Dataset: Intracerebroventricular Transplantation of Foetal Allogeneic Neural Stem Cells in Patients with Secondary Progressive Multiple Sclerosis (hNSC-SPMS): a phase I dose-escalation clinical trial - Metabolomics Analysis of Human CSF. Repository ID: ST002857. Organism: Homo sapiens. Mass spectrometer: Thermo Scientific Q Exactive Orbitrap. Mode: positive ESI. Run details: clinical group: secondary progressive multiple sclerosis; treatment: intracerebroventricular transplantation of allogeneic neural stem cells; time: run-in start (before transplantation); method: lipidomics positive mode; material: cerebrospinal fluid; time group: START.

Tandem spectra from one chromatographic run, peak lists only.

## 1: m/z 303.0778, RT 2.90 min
# | peak_mz | RelativeIntensity
--- | --- | ---
1 | 51.0747 | 65
2 | 168.9092 | 76
3 | 219.0196 | 75
4 | 223.0463 | 86
5 | 261.0303 | 100

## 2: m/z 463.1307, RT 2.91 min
# | peak_mz | RelativeIntensity
--- | --- | ---
1 | 73.0477 | 24
2 | 91.0581 | 74
3 | 94.9063 | 11
4 | 131.8296 | 10
5 | 167.0559 | 50
6 | 175.2120 | 12
7 | 211.1737 | 10
8 | 223.0641 | 63
9 | 225.0425 | 71
10 | 281.0514 | 12
11 | 285.0107 | 21
12 | 299.0612 | 100
13 | 355.0695 | 19
14 | 359.0280 | 53

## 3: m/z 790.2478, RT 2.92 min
# | peak_mz | RelativeIntensity
--- | --- | ---
1 | 91.0578 | 100
2 | 184.0744 | 69
3 | 195.2198 | 51
4 | 299.0594 | 65
5 | 355.0700 | 74
6 | 359.0266 | 79
7 | 702.5542 | 52

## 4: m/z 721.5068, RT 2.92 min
# | peak_mz | RelativeIntensity
--- | --- | ---
1 | 59.0613 | 100
2 | 79.8741 | 19
3 | 113.0429 | 16
4 | 419.8131 | 21
5 | 513.2164 | 21

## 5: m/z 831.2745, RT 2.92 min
# | peak_mz | RelativeIntensity
--- | --- | ---
1 | 59.0612 | 100
2 | 97.3098 | 52
3 | 99.1728 | 47
4 | 154.3595 | 51
5 | 168.4192 | 53
6 | 246.5161 | 63
7 | 323.5597 | 58

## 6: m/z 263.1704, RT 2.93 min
# | peak_mz | RelativeIntensity
--- | --- | ---
1 | 101.0087 | 5
2 | 104.9929 | 4
3 | 119.0192 | 85
4 | 137.0295 | 60
5 | 161.0405 | 21
6 | 161.0658 | 100
7 | 179.0524 | 14
8 | 179.0763 | 92
9 | 203.1128 | 6

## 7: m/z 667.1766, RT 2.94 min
# | peak_mz | RelativeIntensity
--- | --- | ---
1 | 59.0513 | 46
2 | 91.0579 | 84
3 | 167.0551 | 100
4 | 408.0648 | 77
5 | 484.9099 | 73
6 | 515.2347 | 66

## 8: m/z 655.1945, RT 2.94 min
# | peak_mz | RelativeIntensity
--- | --- | ---
1 | 52.9192 | 32
2 | 91.0579 | 100
3 | 150.9202 | 37
4 | 167.0558 | 61
5 | 180.8059 | 35
6 | 356.2639 | 39
7 | 400.7797 | 41
8 | 471.0754 | 47

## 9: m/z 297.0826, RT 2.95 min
# | peak_mz | RelativeIntensity
--- | --- | ---
1 | 72.0827 | 8
2 | 91.0580 | 23
3 | 133.1094 | 9
4 | 137.0300 | 9
5 | 148.1151 | 9
6 | 225.0430 | 10
7 | 256.2641 | 23
8 | 266.9997 | 15
9 | 281.0523 | 21
10 | 283.0307 | 100

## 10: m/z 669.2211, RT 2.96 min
# | peak_mz | RelativeIntensity
--- | --- | ---
1 | 59.0613 | 100
2 | 67.9536 | 29
3 | 112.1445 | 29
4 | 277.9001 | 29
5 | 357.7031 | 33
6 | 372.2767 | 30
7 | 494.9863 | 34
8 | 540.1450 | 38

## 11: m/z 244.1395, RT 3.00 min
# | peak_mz | RelativeIntensity
--- | --- | ---
1 | 101.0089 | 7
2 | 119.0191 | 100
3 | 137.0295 | 61
4 | 142.0350 | 58
5 | 160.0454 | 27
6 | 161.0411 | 6
7 | 161.0659 | 80
8 | 179.0515 | 5
9 | 179.0762 | 70
10 | 184.0820 | 4

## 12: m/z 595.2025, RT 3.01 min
# | peak_mz | RelativeIntensity
--- | --- | ---
1 | 59.0612 | 100
2 | 91.0578 | 74
3 | 112.9728 | 61
4 | 222.8380 | 55
5 | 569.9766 | 65

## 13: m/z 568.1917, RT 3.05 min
# | peak_mz | RelativeIntensity
--- | --- | ---
1 | 63.2285 | 80
2 | 96.2973 | 97
3 | 140.5935 | 96
4 | 265.5346 | 94
5 | 380.2092 | 100
6 | 417.3376 | 91
7 | 556.2461 | 99

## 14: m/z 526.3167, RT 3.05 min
# | peak_mz | RelativeIntensity
--- | --- | ---
1 | 99.8912 | 46
2 | 116.0261 | 56
3 | 126.9238 | 54
4 | 135.0807 | 100
5 | 140.8322 | 50
6 | 173.0044 | 49
7 | 175.9440 | 45
8 | 209.1169 | 72
9 | 298.1026 | 51
10 | 477.0103 | 58

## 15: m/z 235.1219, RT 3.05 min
# | peak_mz | RelativeIntensity
--- | --- | ---
1 | 54.4706 | 74
2 | 80.2202 | 80
3 | 91.9551 | 79
4 | 97.5375 | 78
5 | 105.4007 | 89
6 | 117.0884 | 100
7 | 155.7295 | 84
8 | 162.8560 | 76
9 | 163.6291 | 100
10 | 213.5412 | 95

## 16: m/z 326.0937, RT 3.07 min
# | peak_mz | RelativeIntensity
--- | --- | ---
1 | 59.0383 | 12
2 | 119.9192 | 15
3 | 136.0454 | 13
4 | 180.1363 | 14
5 | 261.0314 | 100
6 | 288.6959 | 13

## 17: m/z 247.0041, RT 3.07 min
# | peak_mz | RelativeIntensity
--- | --- | ---
1 | 59.0805 | 28
2 | 104.9927 | 52
3 | 124.0873 | 86
4 | 140.0041 | 43
5 | 163.0201 | 42
6 | 182.0253 | 49
7 | 182.0509 | 70
8 | 205.9877 | 100

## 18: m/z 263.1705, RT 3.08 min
# | peak_mz | RelativeIntensity
--- | --- | ---
1 | 101.0090 | 8
2 | 119.0192 | 95
3 | 137.0294 | 58
4 | 161.0404 | 24
5 | 161.0658 | 100
6 | 179.0523 | 12
7 | 179.0762 | 79
8 | 203.1124 | 4

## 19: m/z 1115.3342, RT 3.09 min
# | peak_mz | RelativeIntensity
--- | --- | ---
1 | 202.1861 | 84
2 | 381.3547 | 93
3 | 411.3810 | 100
4 | 541.1645 | 85

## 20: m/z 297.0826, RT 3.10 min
# | peak_mz | RelativeIntensity
--- | --- | ---
1 | 70.0016 | 7
2 | 91.0580 | 28
3 | 155.1925 | 8
4 | 225.0427 | 15
5 | 245.1525 | 8
6 | 256.2635 | 27
7 | 266.9986 | 23
8 | 281.0511 | 31
9 | 283.0300 | 100

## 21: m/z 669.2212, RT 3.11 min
# | peak_mz | RelativeIntensity
--- | --- | ---
1 | 50.9763 | 37
2 | 59.0612 | 100
3 | 122.1651 | 41
4 | 149.9042 | 45
5 | 165.2054 | 44
6 | 229.9968 | 40
7 | 346.0141 | 45
8 | 592.3703 | 52
9 | 598.0335 | 50

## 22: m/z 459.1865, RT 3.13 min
# | peak_mz | RelativeIntensity
--- | --- | ---
1 | 65.0357 | 65
2 | 65.9694 | 68
3 | 73.0395 | 70
4 | 124.9150 | 78
5 | 283.7675 | 80
6 | 361.1493 | 100

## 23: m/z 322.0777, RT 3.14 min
# | peak_mz | RelativeIntensity
--- | --- | ---
1 | 54.9700 | 46
2 | 78.9384 | 52
3 | 95.9827 | 62
4 | 99.9806 | 53
5 | 167.1331 | 56
6 | 242.3014 | 55
7 | 299.0626 | 100

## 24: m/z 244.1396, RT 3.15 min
# | peak_mz | RelativeIntensity
--- | --- | ---
1 | 101.0089 | 10
2 | 119.0192 | 100
3 | 124.0246 | 3
4 | 137.0295 | 60
5 | 142.0350 | 67
6 | 160.0454 | 29
7 | 161.0411 | 6
8 | 161.0659 | 85
9 | 179.0516 | 6
10 | 179.0763 | 72
11 | 184.0816 | 6
12 | 203.1126 | 3

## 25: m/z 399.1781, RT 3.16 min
# | peak_mz | RelativeIntensity
--- | --- | ---
1 | 81.0204 | 36
2 | 86.9293 | 35
3 | 87.0985 | 32
4 | 98.9131 | 34
5 | 273.8395 | 39
6 | 327.7180 | 49
7 | 399.1751 | 100

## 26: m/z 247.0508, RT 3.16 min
# | peak_mz | RelativeIntensity
--- | --- | ---
1 | 57.0315 | 26
2 | 79.1117 | 29
3 | 104.9929 | 78
4 | 121.9929 | 43
5 | 124.0873 | 73
6 | 140.0042 | 48
7 | 163.0199 | 53
8 | 164.0144 | 37
9 | 164.0409 | 56
10 | 167.8892 | 31
11 | 182.0508 | 76
12 | 205.0042 | 36
13 | 205.9877 | 100

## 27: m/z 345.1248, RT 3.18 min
# | peak_mz | RelativeIntensity
--- | --- | ---
1 | 131.0728 | 5
2 | 206.0641 | 5
3 | 261.0302 | 100
4 | 262.0284 | 5
5 | 285.2978 | 7
6 | 303.0492 | 5

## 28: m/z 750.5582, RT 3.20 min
# | peak_mz | RelativeIntensity
--- | --- | ---
1 | 52.9961 | 25
2 | 58.9086 | 20
3 | 88.1126 | 100
4 | 234.0172 | 37
5 | 481.6821 | 31

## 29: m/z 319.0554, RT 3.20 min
# | peak_mz | RelativeIntensity
--- | --- | ---
1 | 70.0584 | 70
2 | 172.1913 | 100
3 | 200.1428 | 93
4 | 214.2712 | 89

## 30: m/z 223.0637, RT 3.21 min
# | peak_mz | RelativeIntensity
--- | --- | ---
1 | 58.2404 | 10
2 | 58.4740 | 9
3 | 64.1944 | 10
4 | 134.6272 | 13
5 | 145.2062 | 11
6 | 169.5797 | 12
7 | 184.6598 | 13
8 | 207.0323 | 11
9 | 223.0634 | 100

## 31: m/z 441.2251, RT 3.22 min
# | peak_mz | RelativeIntensity
--- | --- | ---
1 | 50.0675 | 28
2 | 382.6597 | 39
3 | 426.1261 | 40
4 | 441.2217 | 100

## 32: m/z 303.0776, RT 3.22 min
# | peak_mz | RelativeIntensity
--- | --- | ---
1 | 59.9310 | 60
2 | 97.8941 | 73
3 | 162.1151 | 74
4 | 191.0367 | 75
5 | 207.1222 | 75
6 | 222.9989 | 82
7 | 261.0307 | 100

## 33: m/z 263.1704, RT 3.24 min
# | peak_mz | RelativeIntensity
--- | --- | ---
1 | 101.0090 | 7
2 | 101.9502 | 4
3 | 119.0191 | 93
4 | 137.0295 | 60
5 | 160.0459 | 4
6 | 161.0399 | 29
7 | 161.0657 | 100
8 | 179.0520 | 19
9 | 179.0762 | 89
10 | 203.1130 | 5

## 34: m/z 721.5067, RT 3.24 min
# | peak_mz | RelativeIntensity
--- | --- | ---
1 | 59.0613 | 100
2 | 65.0229 | 31
3 | 66.0667 | 31
4 | 203.9675 | 33
5 | 204.1503 | 37

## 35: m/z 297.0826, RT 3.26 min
# | peak_mz | RelativeIntensity
--- | --- | ---
1 | 79.9465 | 8
2 | 91.0582 | 32
3 | 225.0433 | 11
4 | 256.2634 | 39
5 | 266.9995 | 27
6 | 281.0534 | 18
7 | 283.0304 | 100

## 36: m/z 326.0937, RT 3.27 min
# | peak_mz | RelativeIntensity
--- | --- | ---
1 | 50.9634 | 14
2 | 55.8969 | 16
3 | 127.8843 | 20
4 | 137.1034 | 17
5 | 155.9652 | 19
6 | 232.9559 | 19
7 | 261.0294 | 100

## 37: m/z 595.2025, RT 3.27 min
# | peak_mz | RelativeIntensity
--- | --- | ---
1 | 59.0612 | 100
2 | 68.9533 | 77
3 | 93.0673 | 84
4 | 147.8336 | 95
5 | 179.2122 | 97

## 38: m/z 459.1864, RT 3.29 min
# | peak_mz | RelativeIntensity
--- | --- | ---
1 | 50.2776 | 80
2 | 62.3479 | 73
3 | 79.7803 | 96
4 | 164.3601 | 87
5 | 261.6618 | 83
6 | 280.9079 | 100
7 | 433.1016 | 99

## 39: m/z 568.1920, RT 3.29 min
# | peak_mz | RelativeIntensity
--- | --- | ---
1 | 171.8640 | 78
2 | 219.7872 | 74
3 | 356.2957 | 88
4 | 399.2234 | 83
5 | 406.4936 | 83
6 | 438.3545 | 86
7 | 501.9172 | 100

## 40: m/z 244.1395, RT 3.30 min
# | peak_mz | RelativeIntensity
--- | --- | ---
1 | 101.0088 | 9
2 | 119.0192 | 100
3 | 137.0295 | 67
4 | 142.0350 | 60
5 | 160.0454 | 28
6 | 161.0412 | 10
7 | 161.0658 | 86
8 | 179.0511 | 8
9 | 179.0762 | 80
10 | 184.0819 | 5

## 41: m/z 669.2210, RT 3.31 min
# | peak_mz | RelativeIntensity
--- | --- | ---
1 | 59.0612 | 99
2 | 336.7258 | 81
3 | 366.0694 | 94
4 | 386.0809 | 100
5 | 457.7316 | 92
6 | 632.2484 | 89

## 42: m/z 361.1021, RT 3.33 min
# | peak_mz | RelativeIntensity
--- | --- | ---
1 | 131.8983 | 24
2 | 159.1897 | 24
3 | 164.8196 | 24
4 | 258.9984 | 54
5 | 277.0076 | 100

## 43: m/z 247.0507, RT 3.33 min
# | peak_mz | RelativeIntensity
--- | --- | ---
1 | 104.9927 | 43
2 | 118.8352 | 23
3 | 121.9937 | 26
4 | 124.0873 | 67
5 | 140.0039 | 40
6 | 142.0836 | 26
7 | 145.0090 | 22
8 | 163.0202 | 39
9 | 165.9624 | 29
10 | 182.0258 | 35
11 | 182.0510 | 54
12 | 205.0039 | 32
13 | 205.9876 | 100

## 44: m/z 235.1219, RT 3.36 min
# | peak_mz | RelativeIntensity
--- | --- | ---
1 | 53.0139 | 73
2 | 68.8997 | 80
3 | 78.9789 | 87
4 | 162.0317 | 100

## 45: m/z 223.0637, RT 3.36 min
# | peak_mz | RelativeIntensity
--- | --- | ---
1 | 120.9788 | 15
2 | 200.0665 | 13
3 | 207.0313 | 24
4 | 223.0632 | 100

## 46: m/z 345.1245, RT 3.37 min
# | peak_mz | RelativeIntensity
--- | --- | ---
1 | 123.0900 | 7
2 | 159.2098 | 6
3 | 160.1393 | 5
4 | 261.0302 | 100

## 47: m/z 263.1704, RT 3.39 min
# | peak_mz | RelativeIntensity
--- | --- | ---
1 | 101.0091 | 7
2 | 119.0191 | 92
3 | 137.0295 | 61
4 | 161.0399 | 32
5 | 161.0658 | 100
6 | 179.0515 | 18
7 | 179.0761 | 83
8 | 203.1125 | 7
9 | 221.1227 | 4

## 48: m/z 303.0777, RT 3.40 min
# | peak_mz | RelativeIntensity
--- | --- | ---
1 | 62.3838 | 78
2 | 118.8178 | 85
3 | 132.9534 | 82
4 | 284.2549 | 100
5 | 293.6158 | 87

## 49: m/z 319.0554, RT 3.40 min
# | peak_mz | RelativeIntensity
--- | --- | ---
1 | 144.8251 | 100
2 | 237.1839 | 88
3 | 290.8897 | 90
4 | 311.1704 | 94

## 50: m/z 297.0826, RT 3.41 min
# | peak_mz | RelativeIntensity
--- | --- | ---
1 | 91.0578 | 35
2 | 256.2634 | 60
3 | 265.0203 | 13
4 | 267.0002 | 16
5 | 281.0504 | 25
6 | 283.0307 | 100

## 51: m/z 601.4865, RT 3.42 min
# | peak_mz | RelativeIntensity
--- | --- | ---
1 | 52.6766 | 78
2 | 66.7116 | 100
3 | 79.2666 | 85
4 | 93.4373 | 100
5 | 102.3134 | 97
6 | 135.1172 | 88
7 | 348.9757 | 96

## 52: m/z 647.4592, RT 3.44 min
# | peak_mz | RelativeIntensity
--- | --- | ---
1 | 71.9967 | 68
2 | 72.9477 | 54
3 | 393.8909 | 63
4 | 647.4579 | 100

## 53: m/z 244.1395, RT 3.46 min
# | peak_mz | RelativeIntensity
--- | --- | ---
1 | 101.0090 | 10
2 | 119.0192 | 100
3 | 137.0295 | 69
4 | 142.0349 | 59
5 | 160.0453 | 30
6 | 161.0413 | 9
7 | 161.0659 | 89
8 | 179.0520 | 6
9 | 179.0763 | 73
10 | 184.0815 | 4
11 | 202.0939 | 3
12 | 220.1059 | 3

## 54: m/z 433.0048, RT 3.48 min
# | peak_mz | RelativeIntensity
--- | --- | ---
1 | 68.0932 | 74
2 | 186.9971 | 100
3 | 207.1567 | 96
4 | 209.8412 | 93

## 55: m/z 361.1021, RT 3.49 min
# | peak_mz | RelativeIntensity
--- | --- | ---
1 | 50.5536 | 20
2 | 51.0377 | 19
3 | 61.1075 | 21
4 | 67.3249 | 23
5 | 69.6265 | 26
6 | 139.5930 | 25
7 | 192.4667 | 29
8 | 196.6686 | 25
9 | 268.7408 | 31
10 | 277.0080 | 100

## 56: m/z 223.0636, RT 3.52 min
# | peak_mz | RelativeIntensity
--- | --- | ---
1 | 52.4472 | 11
2 | 54.3855 | 10
3 | 55.7918 | 11
4 | 67.3920 | 12
5 | 117.8026 | 16
6 | 140.7155 | 14
7 | 207.0328 | 16
8 | 223.0630 | 100

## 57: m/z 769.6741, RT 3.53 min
# | peak_mz | RelativeIntensity
--- | --- | ---
1 | 59.0078 | 80
2 | 62.0872 | 84
3 | 397.4818 | 99
4 | 459.6691 | 100

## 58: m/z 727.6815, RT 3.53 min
# | peak_mz | RelativeIntensity
--- | --- | ---
1 | 56.8286 | 40
2 | 62.5188 | 41
3 | 77.0872 | 45
4 | 146.6306 | 44
5 | 171.0139 | 100
6 | 180.5491 | 53
7 | 628.6165 | 46

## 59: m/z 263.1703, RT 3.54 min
# | peak_mz | RelativeIntensity
--- | --- | ---
1 | 101.0091 | 9
2 | 101.9502 | 6
3 | 119.0191 | 92
4 | 137.0296 | 62
5 | 143.0553 | 4
6 | 160.0460 | 5
7 | 161.0398 | 41
8 | 161.0658 | 100
9 | 179.0510 | 23
10 | 179.0760 | 82
11 | 203.1139 | 6

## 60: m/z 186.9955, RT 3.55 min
# | peak_mz | RelativeIntensity
--- | --- | ---
1 | 64.9835 | 20
2 | 102.8577 | 20
3 | 104.9927 | 100
4 | 119.9260 | 17
5 | 121.9936 | 19
6 | 129.9185 | 17
7 | 140.0037 | 21
8 | 163.9769 | 26

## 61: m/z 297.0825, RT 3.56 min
# | peak_mz | RelativeIntensity
--- | --- | ---
1 | 91.0581 | 15
2 | 225.0419 | 20
3 | 256.2627 | 68
4 | 266.9981 | 24
5 | 281.0531 | 41
6 | 282.2106 | 14
7 | 283.0300 | 100

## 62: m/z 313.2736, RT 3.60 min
# | peak_mz | RelativeIntensity
--- | --- | ---
1 | 54.1800 | 65
2 | 59.9751 | 75
3 | 60.6533 | 81
4 | 61.0636 | 72
5 | 72.2712 | 74
6 | 77.6579 | 75
7 | 98.8760 | 100
8 | 216.4031 | 79
9 | 270.5406 | 85

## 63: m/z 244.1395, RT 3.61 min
# | peak_mz | RelativeIntensity
--- | --- | ---
1 | 89.1188 | 4
2 | 101.0090 | 9
3 | 112.0554 | 5
4 | 119.0192 | 100
5 | 137.0294 | 65
6 | 142.0350 | 56
7 | 143.0561 | 5
8 | 160.0455 | 29
9 | 161.0405 | 11
10 | 161.0660 | 85
11 | 179.0522 | 14
12 | 179.0762 | 76
13 | 184.0814 | 8
14 | 202.0926 | 6

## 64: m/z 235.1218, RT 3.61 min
# | peak_mz | RelativeIntensity
--- | --- | ---
1 | 58.4060 | 72
2 | 68.2329 | 65
3 | 97.4602 | 77
4 | 144.9823 | 76
5 | 176.2948 | 100

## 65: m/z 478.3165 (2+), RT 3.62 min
# | peak_mz | RelativeIntensity
--- | --- | ---
1 | 88.1128 | 18
2 | 106.0654 | 7
3 | 123.8053 | 7
4 | 124.6543 | 7
5 | 125.6051 | 7
6 | 135.0802 | 41
7 | 145.1167 | 7
8 | 162.1784 | 7
9 | 176.4503 | 7
10 | 183.1223 | 7
11 | 209.1170 | 100
12 | 251.1637 | 24
13 | 377.5071 | 7
14 | 404.9337 | 8

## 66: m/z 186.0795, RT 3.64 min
# | peak_mz | RelativeIntensity
--- | --- | ---
1 | 121.0169 | 100
2 | 139.0268 | 37
3 | 144.0328 | 31
4 | 170.9091 | 27

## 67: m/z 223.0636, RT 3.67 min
# | peak_mz | RelativeIntensity
--- | --- | ---
1 | 59.2267 | 15
2 | 61.1669 | 14
3 | 70.6601 | 16
4 | 92.1623 | 19
5 | 153.2880 | 20
6 | 197.7043 | 18
7 | 200.5011 | 17
8 | 207.0331 | 20
9 | 223.0636 | 100

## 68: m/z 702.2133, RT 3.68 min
# | peak_mz | RelativeIntensity
--- | --- | ---
1 | 59.0499 | 51
2 | 91.0580 | 100
3 | 104.9526 | 68
4 | 241.2825 | 58

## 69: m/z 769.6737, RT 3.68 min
# | peak_mz | RelativeIntensity
--- | --- | ---
1 | 53.7014 | 96
2 | 57.1727 | 100
3 | 70.9283 | 95

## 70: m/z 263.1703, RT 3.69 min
# | peak_mz | RelativeIntensity
--- | --- | ---
1 | 101.0090 | 9
2 | 101.9507 | 6
3 | 112.0656 | 5
4 | 119.0192 | 84
5 | 137.0295 | 45
6 | 160.0456 | 8
7 | 161.0401 | 36
8 | 161.0659 | 100
9 | 179.0520 | 22
10 | 179.0760 | 59
11 | 237.1449 | 6

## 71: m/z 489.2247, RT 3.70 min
# | peak_mz | RelativeIntensity
--- | --- | ---
1 | 53.0740 | 48
2 | 58.0363 | 57
3 | 67.8937 | 57
4 | 91.0576 | 82
5 | 256.7337 | 75
6 | 316.1228 | 77
7 | 489.2220 | 100

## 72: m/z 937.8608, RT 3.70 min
# | peak_mz | RelativeIntensity
--- | --- | ---
1 | 100.1176 | 81
2 | 110.0773 | 85
3 | 123.0356 | 95
4 | 184.8664 | 87
5 | 339.3784 | 89
6 | 343.3513 | 92
7 | 349.7875 | 100

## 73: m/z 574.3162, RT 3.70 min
# | peak_mz | RelativeIntensity
--- | --- | ---
1 | 61.9053 | 71
2 | 107.1165 | 75
3 | 135.0801 | 100
4 | 187.0478 | 93
5 | 234.8594 | 78
6 | 370.2708 | 92

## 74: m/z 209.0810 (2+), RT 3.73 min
# | peak_mz | RelativeIntensity
--- | --- | ---
1 | 107.0495 | 7
2 | 135.0805 | 100
3 | 149.0233 | 28
4 | 167.0553 | 12

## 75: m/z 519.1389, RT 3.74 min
# | peak_mz | RelativeIntensity
--- | --- | ---
1 | 60.9795 | 52
2 | 91.0582 | 78
3 | 124.0011 | 63
4 | 289.0352 | 58
5 | 299.0628 | 100

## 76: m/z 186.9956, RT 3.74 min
# | peak_mz | RelativeIntensity
--- | --- | ---
1 | 104.9928 | 100
2 | 145.0974 | 24
3 | 163.9768 | 44
4 | 165.1062 | 21

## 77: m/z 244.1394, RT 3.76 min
# | peak_mz | RelativeIntensity
--- | --- | ---
1 | 88.9658 | 13
2 | 119.0190 | 100
3 | 124.0819 | 16
4 | 137.0294 | 77
5 | 142.0347 | 91
6 | 160.0453 | 46
7 | 161.0416 | 14
8 | 161.0657 | 93
9 | 179.0522 | 18
10 | 179.0764 | 73

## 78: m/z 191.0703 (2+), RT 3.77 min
# | peak_mz | RelativeIntensity
--- | --- | ---
1 | 107.0496 | 5
2 | 135.0805 | 21
3 | 149.0233 | 100
4 | 167.0556 | 11

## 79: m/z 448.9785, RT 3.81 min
# | peak_mz | RelativeIntensity
--- | --- | ---
1 | 57.9232 | 87
2 | 129.1178 | 86
3 | 169.2028 | 92
4 | 193.9686 | 99
5 | 424.4961 | 100

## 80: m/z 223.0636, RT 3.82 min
# | peak_mz | RelativeIntensity
--- | --- | ---
1 | 54.8541 | 16
2 | 71.4851 | 18
3 | 223.0642 | 100

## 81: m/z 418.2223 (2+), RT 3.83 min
# | peak_mz | RelativeIntensity
--- | --- | ---
1 | 63.1160 | 6
2 | 117.0549 | 29
3 | 135.0806 | 43
4 | 173.0957 | 10
5 | 191.1066 | 100
6 | 209.1172 | 45
7 | 240.4152 | 8
8 | 275.8372 | 7

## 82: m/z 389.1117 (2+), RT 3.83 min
# | peak_mz | RelativeIntensity
--- | --- | ---
1 | 54.5661 | 83
2 | 75.4245 | 81
3 | 78.0808 | 84
4 | 89.4508 | 95
5 | 101.6537 | 91
6 | 102.5627 | 100
7 | 204.1257 | 89
8 | 230.5182 | 100
9 | 283.4609 | 93

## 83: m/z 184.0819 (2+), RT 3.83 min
# | peak_mz | RelativeIntensity
--- | --- | ---
1 | 55.2895 | 6
2 | 64.5863 | 8
3 | 95.2760 | 9
4 | 106.2776 | 9
5 | 119.0191 | 100
6 | 137.0296 | 68
7 | 137.1322 | 8
8 | 142.0345 | 38
9 | 153.9915 | 10
10 | 160.0461 | 18
11 | 161.0661 | 10
12 | 176.1851 | 8

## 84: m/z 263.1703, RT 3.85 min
# | peak_mz | RelativeIntensity
--- | --- | ---
1 | 100.9595 | 9
2 | 112.9770 | 9
3 | 119.0191 | 86
4 | 137.0294 | 66
5 | 139.0757 | 11
6 | 161.0411 | 42
7 | 161.0659 | 100
8 | 179.0520 | 32
9 | 179.0759 | 78

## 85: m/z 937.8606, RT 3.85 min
# | peak_mz | RelativeIntensity
--- | --- | ---
1 | 84.7882 | 62
2 | 153.2275 | 67
3 | 221.4687 | 76
4 | 535.7029 | 86
5 | 928.4567 | 100

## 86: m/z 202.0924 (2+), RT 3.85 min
# | peak_mz | RelativeIntensity
--- | --- | ---
1 | 57.2365 | 8
2 | 61.4930 | 7
3 | 66.6778 | 7
4 | 73.0785 | 7
5 | 79.3162 | 7
6 | 81.4812 | 9
7 | 112.7677 | 8
8 | 119.0194 | 12
9 | 126.6395 | 7
10 | 142.0349 | 24
11 | 160.0454 | 100
12 | 178.0555 | 65
13 | 195.2307 | 8
14 | 205.3230 | 11

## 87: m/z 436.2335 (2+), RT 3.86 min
# | peak_mz | RelativeIntensity
--- | --- | ---
1 | 117.0547 | 4
2 | 135.0804 | 30
3 | 154.7359 | 3
4 | 185.8306 | 3
5 | 209.1172 | 100
6 | 218.3389 | 3
7 | 350.6119 | 3
8 | 409.5156 | 3

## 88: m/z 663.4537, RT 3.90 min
# | peak_mz | RelativeIntensity
--- | --- | ---
1 | 51.5264 | 52
2 | 52.5340 | 54
3 | 54.3152 | 56
4 | 63.7596 | 87
5 | 63.8095 | 66
6 | 63.8644 | 55
7 | 82.3244 | 75
8 | 92.1557 | 87
9 | 257.3481 | 91
10 | 369.7111 | 88
11 | 552.8059 | 83
12 | 627.2787 | 100

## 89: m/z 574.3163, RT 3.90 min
# | peak_mz | RelativeIntensity
--- | --- | ---
1 | 59.3814 | 79
2 | 59.7131 | 69
3 | 73.3804 | 69
4 | 73.8218 | 67
5 | 75.1736 | 75
6 | 133.6278 | 77
7 | 266.8546 | 85
8 | 282.1862 | 96
9 | 286.5636 | 77
10 | 306.1917 | 100

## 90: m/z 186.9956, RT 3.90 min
# | peak_mz | RelativeIntensity
--- | --- | ---
1 | 76.0334 | 31
2 | 91.1278 | 30
3 | 104.9925 | 100
4 | 135.9777 | 32
5 | 163.9776 | 92

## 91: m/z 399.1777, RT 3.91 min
# | peak_mz | RelativeIntensity
--- | --- | ---
1 | 63.5684 | 27
2 | 106.2374 | 30
3 | 112.3477 | 30
4 | 259.4407 | 34
5 | 341.8697 | 31
6 | 399.1755 | 100
